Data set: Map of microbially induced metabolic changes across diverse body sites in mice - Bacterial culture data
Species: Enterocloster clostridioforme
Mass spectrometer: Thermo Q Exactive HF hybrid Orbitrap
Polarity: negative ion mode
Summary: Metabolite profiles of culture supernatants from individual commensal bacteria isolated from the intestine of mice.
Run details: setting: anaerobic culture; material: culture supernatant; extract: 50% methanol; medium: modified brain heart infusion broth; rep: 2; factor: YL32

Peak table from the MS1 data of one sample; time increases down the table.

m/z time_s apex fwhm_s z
327.902 381 1.0e4 4 -
220.964 381 1.0e4 17 -
112.975 382 2.8e4 3 -
698.863 382 2.5e4 8 -
181.017 382 1.8e4 14 -
598.850 383 6.9e4 15 1
666.838 383 3.8e4 13 -
538.886 383 2.2e4 12 -
235.119 383 2.2e4 5 -
234.100 383 1.8e4 6 -
690.876 383 1.8e4 7 -
693.231 383 1.6e4 6 -
330.898 383 1.5e4 28 -
532.863 383 1.1e4 11 -
334.918 383 8.4e4 23 -
557.257 383 6.5e4 7 1
182.976 383 4.9e4 21 -
486.866 383 2.8e4 22 -
510.879 383 2.6e4 13 -
625.244 383 2.5e4 6 1
664.869 383 2.5e4 8 -
324.906 383 2.4e4 25 -
732.856 383 2.2e4 7 -
424.935 383 1.7e4 7 -
462.181 383 1.4e4 12 -
512.876 383 1.1e4 8 -
531.866 383 1.0e4 9 -
748.830 383 9.8e3 14 -
422.936 384 2.8e4 7 -
334.924 384 2.6e4 19 -
331.001 384 2.3e4 12 -
630.875 384 1.5e4 5 -
496.947 384 1.3e4 19 -
564.934 384 1.2e4 18 -
579.239 384 1.1e4 2 -
622.888 384 1.1e4 2 -
630.883 384 9.8e3 7 -
265.949 384 9.6e3 11 -
534.064 385 2.7e4 23 1
556.046 385 1.9e4 23 -
578.866 385 1.8e4 14 -
100.933 385 1.6e4 10 -
734.825 385 1.2e4 11 -
670.039 385 1.2e4 5 -
624.034 385 1.2e4 18 -
332.999 385 1.1e4 7 -
512.920 385 1.0e4 20 -
680.843 385 9.9e3 10 -
530.863 385 8.4e4 22 -
266.931 385 6.8e4 24 -
292.985 385 4.0e4 25 -
355.957 385 2.5e4 16 -
423.944 385 2.4e4 10 -
553.859 385 1.7e4 21 -
602.052 385 1.7e4 18 -
621.846 385 1.5e4 23 -
690.828 385 1.3e4 12 -
435.892 385 1.2e4 16 -
437.163 385 1.2e4 5 -
658.886 385 1.1e4 8 -
409.309 385 1.0e4 16 -
112.695 385 9.3e3 10 -
600.850 385 9.3e3 6 -
688.830 386 7.7e4 20 -
546.837 386 4.5e4 23 -
369.176 386 4.0e4 6 1
159.869 386 3.1e4 2 -
112.995 386 3.1e4 7 -
706.850 386 2.4e4 8 -
594.840 386 1.8e4 21 -
179.883 386 1.7e4 27 -
551.281 386 1.7e4 5 -
331.106 386 3.5e4 2 -
392.894 386 3.3e4 23 -
360.972 386 2.8e4 21 -
112.975 386 2.7e4 3 -
428.959 386 1.8e4 14 -
152.977 386 1.6e4 27 -
229.118 386 1.6e4 6 -
308.959 386 1.1e4 6 -
333.936 386 1.0e4 6 -
395.892 387 3.1e4 23 -
418.879 387 2.8e4 16 -
542.244 387 1.7e4 4 -
460.881 387 1.2e4 7 -
114.936 387 1.1e4 4 -
463.879 387 9.9e3 6 -
614.824 388 3.2e4 23 -
402.911 388 2.5e4 14 -
618.025 388 1.3e4 5 -
259.918 388 1.2e4 33 -
570.827 388 1.2e4 10 -
165.902 388 1.2e4 14 -
138.019 388 9.5e3 12 -
466.077 388 6.4e4 27 1
636.816 388 3.2e4 15 -
112.993 388 3.1e4 7 -
488.059 388 3.0e4 24 -
112.978 388 2.9e4 9 -
367.905 388 2.0e4 25 -
376.946 388 1.1e4 26 -
391.207 388 9.4e3 10 -
102.948 389 8.9e4 9 -
554.853 389 3.3e4 21 -
306.156 389 2.3e4 4 -
714.836 389 1.4e4 9 -
352.161 390 1.7e4 3 -
144.077 390 1.3e4 5 -
94.980 390 4.9e4 5 -
192.928 390 3.7e4 4 -
622.841 390 2.0e4 22 -
162.967 390 1.7e4 4 -
342.129 390 1.1e4 4 -
316.843 390 1.0e4 13 -
408.867 391 1.0e4 8 -
300.191 391 7.3e4 9 1
159.869 391 6.2e4 6 -
365.056 391 5.0e4 6 -
433.043 391 2.7e4 6 -
368.178 391 2.3e4 8 -
501.030 391 1.9e4 5 -
185.056 391 1.8e4 6 -
449.017 391 1.6e4 5 -
381.030 391 1.6e4 4 -
219.983 391 1.5e4 22 -
569.017 391 1.4e4 5 -
427.181 391 1.3e4 7 -
319.051 391 1.3e4 5 -
436.166 391 1.3e4 8 -
417.885 391 1.2e4 17 -
584.991 391 1.2e4 5 -
121.913 392 8.0e4 13 -
123.911 392 3.3e4 9 -
68.014 392 1.4e4 13 -
313.043 392 9.8e3 6 -
112.995 393 2.8e4 8 -
112.665 393 1.0e4 5 -
412.861 393 9.5e3 3 -
192.928 394 3.7e4 3 -
625.333 394 2.0e4 10 1
249.033 394 1.4e4 7 -
181.018 394 1.2e4 7 -
420.139 394 1.0e4 4 -
704.804 395 2.4e4 22 -
157.869 395 1.8e4 12 -
423.944 395 1.3e4 7 -
256.093 395 2.4e4 6 -
130.963 395 1.4e4 11 -
212.920 395 1.4e4 5 -
274.888 395 1.2e4 12 -
234.831 395 1.1e4 11 -
112.977 396 2.6e4 4 -
192.928 397 3.9e4 4 -
568.829 397 3.8e4 16 1
352.085 397 3.0e4 10 -
112.995 397 2.8e4 4 -
112.993 397 2.3e4 11 -
282.905 397 1.6e4 13 -
550.038 397 1.6e4 11 -
281.110 397 1.1e4 4 -
314.182 397 9.2e3 4 -
102.948 397 8.9e4 3 -
342.875 397 5.4e4 3 -
500.842 397 3.2e4 15 -
420.072 397 3.2e4 27 -
213.123 397 3.1e4 8 -
350.892 397 2.6e4 16 -
268.177 397 2.6e4 6 -
129.962 397 2.5e4 33 -
432.855 397 2.5e4 13 -
414.064 397 2.4e4 12 -
482.051 397 2.4e4 16 -
198.944 397 1.6e4 25 -
389.145 397 1.3e4 3 -
562.811 397 1.2e4 13 -
98.906 397 1.1e4 12 -
467.080 397 1.0e4 4 -
226.799 398 1.8e4 15 -
390.879 398 7.8e4 2 -
442.892 398 7.1e4 3 -
458.866 398 4.3e4 3 -
324.888 398 4.3e4 3 -
226.801 398 4.0e4 10 -
376.902 398 3.9e4 2 -
316.873 398 3.6e4 2 -
248.886 398 3.5e4 6 -
384.860 398 3.3e4 2 -
338.865 398 2.3e4 2 -
406.852 398 2.0e4 2 -
228.797 398 1.2e4 13 -
136.909 399 8.2e4 18 -
120.927 399 6.9e4 16 -
182.896 399 6.3e4 19 -
234.847 399 5.1e4 15 -
92.910 399 4.0e4 2 -
348.812 399 3.0e4 2 -
94.907 399 2.4e4 2 -
420.748 399 2.2e4 2 -
310.776 399 2.1e4 4 -
330.202 399 1.6e4 5 -
